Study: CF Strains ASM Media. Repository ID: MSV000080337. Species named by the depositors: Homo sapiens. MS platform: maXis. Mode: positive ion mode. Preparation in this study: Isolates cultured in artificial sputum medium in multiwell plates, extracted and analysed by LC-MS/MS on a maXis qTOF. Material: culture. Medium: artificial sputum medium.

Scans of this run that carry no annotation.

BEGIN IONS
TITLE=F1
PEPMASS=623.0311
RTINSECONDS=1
99.999 156
210.921 137
291.006 158
312.945 198
329.958 151
373.964 144
393.969 316
394.010 201
415.972 238
455.989 153
475.997 295
477.991 342
478.968 153
540.007 999
541.018 156
558.018 172
620.916 156
623.034 727
END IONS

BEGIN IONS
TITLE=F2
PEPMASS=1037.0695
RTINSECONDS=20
112.897 61
115.038 239
116.072 999
117.076 60
171.056 43
175.001 68
190.011 115
191.016 63
204.038 59
220.037 57
525.196 47
663.876 46
922.009 486
923.016 113
943.987 408
944.201 40
945.007 67
991.225 43
END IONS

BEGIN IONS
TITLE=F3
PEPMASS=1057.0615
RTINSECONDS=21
86.101 40
121.065 100
122.072 36
132.107 32
136.063 999
137.046 38
138.090 133
190.012 96
241.999 38
347.653 39
833.359 36
911.031 70
922.009 401
923.008 149
924.012 46
END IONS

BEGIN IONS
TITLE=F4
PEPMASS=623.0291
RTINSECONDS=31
180.901 126
187.955 130
242.018 232
246.922 128
252.927 124
288.006 120
373.121 146
393.966 191
413.974 185
415.973 141
455.990 148
475.996 276
477.985 384
540.004 484
540.997 135
558.016 219
582.354 137
623.034 999
END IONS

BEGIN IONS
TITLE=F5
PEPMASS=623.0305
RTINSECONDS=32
82.030 211
161.100 220
168.002 194
174.048 208
228.933 217
267.958 191
347.979 206
393.915 183
393.979 283
395.957 257
460.881 194
475.995 248
477.984 497
540.007 711
541.018 243
558.019 374
559.034 231
623.034 999
END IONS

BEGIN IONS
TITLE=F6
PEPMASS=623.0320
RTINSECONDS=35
160.923 212
189.076 212
309.966 225
331.955 265
333.723 215
349.962 228
351.953 212
362.118 241
373.965 301
374.890 212
393.973 172
415.974 195
455.985 294
477.988 463
540.003 999
541.014 248
558.027 450
623.031 847
END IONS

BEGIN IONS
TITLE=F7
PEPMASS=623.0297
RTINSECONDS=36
131.926 223
210.051 248
267.946 137
269.718 183
271.930 140
284.123 200
291.938 200
393.972 283
455.983 388
475.956 183
475.998 474
477.992 297
540.001 674
541.006 166
558.016 263
569.227 180
605.431 208
623.030 999
END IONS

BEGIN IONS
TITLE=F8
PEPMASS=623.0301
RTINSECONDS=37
125.010 155
136.061 141
265.085 145
270.999 163
330.961 143
333.015 143
333.947 198
373.970 190
393.970 241
455.987 262
476.000 251
476.988 162
477.988 482
527.211 143
540.003 999
541.009 223
558.013 354
623.034 768
END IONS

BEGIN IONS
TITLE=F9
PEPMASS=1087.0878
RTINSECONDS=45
120.083 56
166.087 192
922.009 999
922.196 47
923.012 241
924.011 60
END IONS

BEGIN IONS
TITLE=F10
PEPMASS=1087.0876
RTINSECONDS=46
120.082 59
166.087 188
210.060 40
922.010 999
923.012 247
924.025 37
END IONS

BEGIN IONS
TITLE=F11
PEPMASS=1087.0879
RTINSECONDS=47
120.083 47
166.086 200
922.008 999
923.010 193
924.018 47
END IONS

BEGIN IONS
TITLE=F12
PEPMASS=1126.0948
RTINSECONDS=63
144.079 40
147.066 33
159.092 37
170.065 32
188.031 45
188.070 828
189.075 147
191.069 32
205.054 41
205.099 999
206.100 152
422.106 32
476.160 32
479.170 34
922.011 185
923.009 67
923.061 42
1003.441 37
END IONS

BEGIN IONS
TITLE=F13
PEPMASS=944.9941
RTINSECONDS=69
130.090 555
135.008 656
265.026 434
301.044 333
464.961 434
524.827 323
584.803 414
599.809 515
653.728 323
691.497 323
700.880 252
769.832 273
775.025 283
847.038 404
920.041 293
926.153 283
927.545 343
945.003 999
END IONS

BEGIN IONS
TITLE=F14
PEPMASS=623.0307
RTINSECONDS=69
125.991 231
248.909 153
250.993 177
270.985 179
289.941 151
291.936 166
349.970 156
393.969 387
395.967 193
455.955 172
477.986 187
480.490 156
517.774 166
540.006 803
552.992 205
558.020 198
559.020 177
623.027 999
END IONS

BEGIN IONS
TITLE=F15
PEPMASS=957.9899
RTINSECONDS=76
205.137 999
540.004 391
606.860 796
655.162 391
697.753 420
698.813 463
700.238 840
711.954 463
712.819 507
732.279 970
772.979 695
792.566 550
829.164 565
829.989 463
843.819 666
923.010 405
953.835 594
957.977 709
END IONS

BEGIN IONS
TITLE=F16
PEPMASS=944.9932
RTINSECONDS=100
115.038 986
214.835 616
249.063 589
302.847 657
318.042 794
335.253 520
450.047 534
592.016 712
598.675 479
674.344 602
719.074 493
731.891 903
827.339 479
832.722 493
843.917 561
849.666 548
890.598 808
911.913 999
END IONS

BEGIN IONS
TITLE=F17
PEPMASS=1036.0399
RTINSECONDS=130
115.038 352
116.040 132
116.074 117
227.078 99
232.863 88
760.758 108
794.705 84
826.150 81
831.048 106
882.058 84
921.989 112
943.990 999
944.085 117
944.140 183
944.180 125
944.903 125
944.996 339
945.539 77
END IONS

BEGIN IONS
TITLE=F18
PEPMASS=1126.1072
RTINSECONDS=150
112.899 87
144.063 98
144.089 108
159.097 128
188.071 635
189.074 103
203.046 101
205.099 999
206.102 98
215.071 78
227.078 71
249.054 83
337.170 80
436.720 89
865.979 101
922.003 502
923.011 121
923.831 67
END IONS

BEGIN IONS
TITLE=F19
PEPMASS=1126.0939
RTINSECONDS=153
83.995 97
115.055 82
146.060 60
188.071 594
189.074 184
190.072 54
201.136 83
205.097 999
206.104 148
209.081 61
454.875 58
922.010 117
922.098 61
923.006 110
925.028 58
976.640 62
1008.465 58
1032.327 82
END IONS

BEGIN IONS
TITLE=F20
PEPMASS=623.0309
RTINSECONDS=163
86.064 258
167.971 214
171.080 265
177.954 241
349.959 207
367.014 218
394.961 224
413.986 245
426.984 255
435.039 279
454.228 353
475.991 629
477.987 537
540.003 999
540.997 360
555.168 214
558.016 428
623.029 680
END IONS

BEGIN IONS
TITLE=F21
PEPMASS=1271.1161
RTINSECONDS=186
83.866 142
106.070 263
161.049 103
174.056 119
191.030 124
191.084 115
192.055 103
204.087 119
349.252 101
350.117 999
351.120 333
351.250 128
922.040 144
931.697 99
997.041 130
1098.606 220
1141.803 117
1197.188 108
END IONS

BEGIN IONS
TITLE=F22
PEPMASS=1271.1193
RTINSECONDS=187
106.064 173
148.177 94
160.041 74
167.057 77
168.063 86
174.056 114
192.049 94
211.073 150
350.116 999
351.116 214
352.118 111
515.222 83
700.317 86
721.234 82
922.029 108
1049.824 98
1050.758 98
1134.680 122
END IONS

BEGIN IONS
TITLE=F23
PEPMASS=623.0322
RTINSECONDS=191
110.076 253
164.934 246
187.110 261
204.056 283
214.153 261
224.980 272
393.185 246
416.963 242
441.147 268
452.166 242
455.193 279
475.987 518
477.987 477
478.083 324
540.007 999
541.004 276
558.015 395
623.033 742
END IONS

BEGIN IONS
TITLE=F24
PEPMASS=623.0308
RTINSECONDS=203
135.001 271
149.020 238
157.093 241
216.075 230
287.945 241
316.959 312
413.270 267
438.133 241
456.009 260
457.971 234
470.257 275
476.002 334
477.989 245
540.005 550
558.015 720
560.012 267
609.350 260
623.033 999
END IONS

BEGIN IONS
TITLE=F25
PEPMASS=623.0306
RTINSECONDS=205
167.935 315
170.064 287
266.149 301
331.950 615
349.955 324
352.017 291
353.968 287
373.965 426
376.118 291
386.017 324
393.976 328
415.980 759
477.996 865
494.008 453
505.781 296
540.003 999
559.015 342
623.033 296
END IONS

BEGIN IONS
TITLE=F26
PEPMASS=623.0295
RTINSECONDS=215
173.061 367
188.956 309
207.988 309
309.954 556
323.117 327
351.957 506
373.965 488
393.975 435
413.977 408
415.968 430
420.726 318
455.995 381
477.990 713
478.045 399
540.004 999
540.996 614
558.025 533
623.027 874
END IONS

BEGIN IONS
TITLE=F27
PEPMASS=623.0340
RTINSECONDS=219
160.043 234
232.838 245
308.114 219
311.213 219
313.124 237
352.947 388
373.094 343
396.955 241
420.657 219
422.008 237
475.999 403
477.987 298
492.873 241
493.999 226
533.249 271
540.004 999
558.008 825
623.028 867
END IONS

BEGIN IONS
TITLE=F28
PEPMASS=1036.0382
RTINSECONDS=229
102.119 165
115.039 222
122.100 129
136.059 127
204.093 134
249.164 129
302.169 120
399.041 158
406.765 134
527.002 160
636.316 127
733.344 139
761.323 136
787.521 172
789.022 127
792.449 122
943.991 999
945.011 227
END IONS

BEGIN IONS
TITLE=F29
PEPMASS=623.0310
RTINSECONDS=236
115.038 242
125.994 318
217.098 246
260.071 242
265.093 223
284.686 238
291.963 318
331.953 257
332.935 265
336.955 238
394.045 269
444.183 227
460.177 231
462.166 250
477.988 333
540.003 999
558.006 405
623.032 772
END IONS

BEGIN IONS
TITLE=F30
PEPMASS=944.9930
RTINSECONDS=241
115.036 647
166.085 971
183.111 661
274.100 746
321.230 690
336.313 746
432.117 675
506.734 943
553.216 690
620.321 788
627.234 999
644.046 774
645.803 732
718.072 661
765.315 690
906.190 675
914.316 661
933.943 704
END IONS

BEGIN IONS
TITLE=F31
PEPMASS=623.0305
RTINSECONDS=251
115.036 204
120.085 201
187.998 214
190.978 198
218.865 195
227.935 195
249.123 201
289.946 208
304.842 211
353.964 441
397.168 334
457.990 289
475.985 276
477.994 551
496.118 214
540.005 999
558.013 444
623.026 960
END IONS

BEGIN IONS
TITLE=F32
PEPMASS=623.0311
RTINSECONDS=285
184.134 188
185.954 208
251.220 245
270.002 191
320.137 239
351.958 201
393.970 249
416.982 276
433.991 204
455.992 290
456.985 225
457.980 348
475.992 218
477.986 338
491.801 194
540.010 777
558.022 470
623.034 999
END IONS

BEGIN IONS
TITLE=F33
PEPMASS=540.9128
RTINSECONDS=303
153.003 215
200.960 154
202.954 120
210.067 476
234.930 134
274.032 109
352.948 598
353.954 144
354.944 630
355.952 133
379.030 999
380.035 358
381.031 810
382.037 154
442.922 130
444.929 118
538.912 274
540.915 409
END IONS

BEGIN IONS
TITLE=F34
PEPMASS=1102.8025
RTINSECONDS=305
138.055 63
441.155 72
480.991 61
482.951 61
540.912 251
541.917 125
542.911 387
543.918 84
560.900 456
561.899 310
562.897 999
562.953 138
563.900 174
564.892 383
565.897 68
586.876 62
1031.855 64
1083.367 75
END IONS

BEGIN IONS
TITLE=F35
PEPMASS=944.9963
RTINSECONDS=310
115.038 347
149.018 352
157.093 375
176.065 387
237.772 404
238.122 271
436.018 260
533.194 277
554.119 306
582.877 341
586.887 289
620.842 323
630.662 289
658.815 277
672.941 271
893.245 427
941.314 266
944.986 999
END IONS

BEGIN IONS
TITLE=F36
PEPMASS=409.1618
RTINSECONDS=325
111.082 86
137.011 94
159.115 111
183.062 100
184.078 80
191.198 96
199.148 85
201.030 82
202.114 79
213.168 83
224.185 96
278.170 88
290.122 83
298.030 100
300.971 72
324.806 83
367.235 83
409.162 999
END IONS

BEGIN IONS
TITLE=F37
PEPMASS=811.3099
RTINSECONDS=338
409.161 198
424.981 31
425.137 999
426.139 256
427.138 107
427.187 32
END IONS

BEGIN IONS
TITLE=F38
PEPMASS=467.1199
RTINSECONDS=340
100.078 113
110.070 130
113.009 168
133.072 102
135.022 117
163.071 107
167.104 119
173.129 102
221.112 115
227.177 138
257.070 128
268.046 100
314.930 113
321.216 117
371.212 113
393.209 119
404.219 119
409.162 999
END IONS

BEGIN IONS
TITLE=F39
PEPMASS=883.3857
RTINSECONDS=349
157.110 31
199.179 32
247.838 35
280.829 43
297.135 55
320.123 35
372.726 32
397.153 32
410.244 33
451.151 44
452.174 48
453.188 999
453.263 40
454.190 400
454.788 31
455.198 131
484.336 32
749.114 48
END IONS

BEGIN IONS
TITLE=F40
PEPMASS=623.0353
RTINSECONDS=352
115.074 178
129.101 225
152.980 172
267.943 260
268.984 187
306.855 187
309.952 181
316.343 210
353.956 201
363.186 181
373.966 213
393.976 234
436.961 181
455.988 345
476.997 175
477.983 216
540.005 999
623.036 616
END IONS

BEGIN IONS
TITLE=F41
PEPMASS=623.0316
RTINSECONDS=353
173.129 269
185.134 299
241.128 299
287.945 252
306.034 277
310.747 265
315.043 252
329.964 307
401.909 307
413.973 252
453.198 260
455.985 734
478.001 371
492.106 307
492.979 277
540.007 999
540.998 256
623.029 610
END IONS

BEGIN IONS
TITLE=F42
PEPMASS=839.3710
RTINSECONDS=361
100.951 130
101.071 144
169.026 121
172.998 135
176.068 119
196.141 146
199.193 121
227.201 155
287.062 119
351.955 121
409.074 119
409.175 304
410.185 142
435.201 130
451.359 123
453.186 999
454.194 174
515.885 121
END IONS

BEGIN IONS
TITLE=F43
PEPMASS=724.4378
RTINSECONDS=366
184.077 37
437.195 999
438.197 376
439.197 124
END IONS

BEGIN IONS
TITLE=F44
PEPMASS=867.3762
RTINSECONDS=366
437.193 257
438.195 39
453.166 999
454.169 179
455.171 185
456.178 40
END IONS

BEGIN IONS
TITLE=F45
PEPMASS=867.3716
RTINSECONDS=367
106.972 30
437.193 224
438.201 69
453.167 999
454.170 222
455.167 132
456.167 46
END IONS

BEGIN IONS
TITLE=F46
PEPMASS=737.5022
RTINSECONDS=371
101.097 67
112.091 53
130.063 51
159.092 57
176.139 56
184.080 53
241.152 54
270.169 93
298.236 65
357.394 57
437.194 999
437.488 65
438.193 327
572.090 53
602.953 54
623.052 56
639.423 55
737.500 297
END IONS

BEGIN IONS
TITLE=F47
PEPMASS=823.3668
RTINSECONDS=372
113.138 100
119.085 207
184.118 121
264.022 92
340.867 136
409.174 107
410.220 111
437.195 999
437.285 96
438.198 111
438.238 127
457.320 94
481.924 132
495.140 96
544.239 96
649.374 102
708.394 114
721.346 118
END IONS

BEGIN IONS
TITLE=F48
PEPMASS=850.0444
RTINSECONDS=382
127.990 132
128.966 105
184.071 249
199.179 97
209.041 101
215.123 103
218.154 134
303.116 105
332.018 109
356.402 124
366.143 97
419.280 111
499.084 115
583.995 101
630.702 97
774.266 105
807.999 999
809.001 99
END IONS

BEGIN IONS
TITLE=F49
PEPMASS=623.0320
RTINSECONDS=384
166.060 258
206.971 230
228.134 250
279.186 274
290.833 238
326.101 234
351.213 274
354.937 238
371.955 226
393.980 379
411.986 298
452.213 250
475.990 294
477.988 548
482.099 274
540.004 999
621.436 218
623.028 737
END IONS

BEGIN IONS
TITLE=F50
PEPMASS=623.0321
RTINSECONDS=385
126.001 366
164.990 330
244.967 309
272.940 355
290.928 381
333.944 268
413.977 283
475.986 422
477.918 314
477.985 371
494.092 278
537.047 361
540.005 999
540.055 325
540.998 505
542.816 273
558.018 623
623.040 453
END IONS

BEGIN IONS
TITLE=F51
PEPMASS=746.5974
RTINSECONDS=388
129.103 121
132.015 132
152.083 125
173.134 110
184.075 999
185.077 128
201.119 150
280.000 132
308.298 110
341.311 112
365.781 114
484.922 184
531.359 121
578.814 112
605.550 168
607.552 112
613.016 121
701.380 128
END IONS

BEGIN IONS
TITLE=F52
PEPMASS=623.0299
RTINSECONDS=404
125.993 496
184.985 436
208.962 436
331.956 416
340.214 416
347.846 422
395.966 765
409.158 443
418.031 436
426.154 543
456.033 416
475.985 422
477.987 885
540.013 999
558.008 516
566.087 463
621.371 443
623.036 718
END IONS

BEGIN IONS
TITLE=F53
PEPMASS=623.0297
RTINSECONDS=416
101.061 202
156.125 202
164.929 192
232.996 189
264.973 192
267.064 214
277.216 252
283.017 501
295.222 208
370.974 199
371.104 195
477.989 299
532.143 199
540.006 999
541.005 265
558.021 271
619.351 217
623.025 460
END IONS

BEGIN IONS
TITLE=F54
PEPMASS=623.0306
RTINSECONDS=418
89.063 103
99.045 105
109.109 103
283.011 103
321.209 101
331.955 182
373.959 101
374.836 99
429.258 111
455.984 166
477.993 252
540.010 300
541.010 110
558.010 266
559.006 123
606.277 103
620.401 156
623.027 999
END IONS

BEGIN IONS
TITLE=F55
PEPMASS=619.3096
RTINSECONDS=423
86.096 391
121.033 506
121.105 344
228.972 378
257.245 479
265.008 607
276.819 398
327.053 371
341.301 351
393.969 358
414.005 419
461.103 371
483.164 385
500.359 432
520.025 385
540.005 999
558.026 776
619.306 992
END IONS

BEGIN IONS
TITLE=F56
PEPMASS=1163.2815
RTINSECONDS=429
86.037 102
86.097 151
140.069 116
215.143 128
242.286 999
243.290 106
353.732 140
397.299 149
497.265 96
781.224 96
920.517 112
922.012 236
995.121 118
1046.934 108
1090.983 104
1102.523 102
1127.046 96
1151.529 100
END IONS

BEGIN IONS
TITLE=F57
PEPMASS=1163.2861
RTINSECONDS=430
80.951 63
122.104 68
177.103 66
214.791 68
240.089 75
242.285 999
243.288 169
244.293 75
253.104 63
256.824 59
291.162 97
295.219 81
318.219 75
457.733 72
834.673 60
922.003 159
1042.084 58
1067.994 77
END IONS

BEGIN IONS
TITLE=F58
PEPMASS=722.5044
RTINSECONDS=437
125.001 121
133.086 222
134.088 85
165.090 86
184.074 999
186.090 83
191.102 90
261.153 80
265.167 90
289.245 95
379.286 93
394.369 108
411.131 91
537.591 94
670.263 83
684.963 91
720.496 95
722.511 127
END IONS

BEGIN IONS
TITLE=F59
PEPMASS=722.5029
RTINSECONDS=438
52.975 138
86.094 101
87.043 126
89.064 232
91.064 114
133.087 234
134.086 117
161.112 110
165.088 105
177.114 285
184.074 999
185.075 218
204.136 129
244.305 127
351.940 112
719.495 164
720.491 148
720.586 225
END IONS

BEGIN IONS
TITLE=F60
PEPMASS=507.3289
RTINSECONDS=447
109.104 146
115.087 97
136.052 109
136.068 162
158.917 97
177.117 103
188.072 111
201.117 122
207.097 136
216.059 134
259.114 101
319.259 95
341.305 97
391.225 111
422.281 132
422.359 111
469.236 103
507.327 999
END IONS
